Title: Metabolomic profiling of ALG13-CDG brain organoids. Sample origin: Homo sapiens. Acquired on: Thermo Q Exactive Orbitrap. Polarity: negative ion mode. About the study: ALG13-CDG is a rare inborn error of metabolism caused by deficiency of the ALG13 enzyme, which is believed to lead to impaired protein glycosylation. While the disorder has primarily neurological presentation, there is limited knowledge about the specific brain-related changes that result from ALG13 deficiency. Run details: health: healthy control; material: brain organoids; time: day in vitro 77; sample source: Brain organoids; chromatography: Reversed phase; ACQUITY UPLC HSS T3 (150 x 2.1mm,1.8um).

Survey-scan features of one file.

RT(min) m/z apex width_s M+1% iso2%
26.51 385.306 1.3e6 19 23 -
26.51 407.255 5.0e5 10 - -
26.52 238.218 8.5e5 10 - -
26.53 278.176 2.8e6 14 17 -
26.54 339.301 7.4e6 16 22 -
26.54 401.338 1.4e6 16 25 -
26.54 566.455 7.8e5 17 39 -
26.55 227.176 3.8e6 12 13 -
26.55 375.278 1.4e6 20 21 -
26.56 183.187 3.0e6 12 12 -
26.56 154.087 1.3e6 82 - -
26.56 234.150 1.3e6 16 - -
26.56 181.171 7.1e5 12 - -
26.57 199.145 8.0e6 13 11 -
26.57 329.207 1.6e6 13 17 -
26.57 496.339 1.3e6 6 30 -
26.57 318.183 1.3e6 21 - -
26.57 509.360 1.3e6 20 - -
26.57 305.163 6.8e5 11 - -
26.58 342.228 1.5e7 22 20 2
26.58 269.187 8.4e6 13 14 -
26.58 340.212 6.4e6 18 19 -
26.58 344.243 5.9e6 17 21 -
26.58 507.345 5.9e5 17 - -
26.58 216.160 2.3e6 12 12 -
26.58 236.129 1.8e6 16 - -
26.58 370.223 9.7e5 43 - -
26.58 241.192 6.2e5 17 - -
26.59 316.168 6.4e5 14 - -
26.59 313.249 5.0e5 18 - -
26.60 282.199 5.3e5 18 - -
26.61 356.243 9.4e5 25 - -
26.61 279.136 5.6e5 11 - -
26.62 325.201 1.9e6 13 20 -
26.63 316.249 2.2e6 13 16 -
26.63 702.517 2.0e6 8 46 11
26.63 320.222 1.0e6 21 30 -
26.64 276.160 9.8e6 10 19 -
26.64 294.170 2.0e6 26 16 -
26.65 697.538 3.1e6 10 41 9
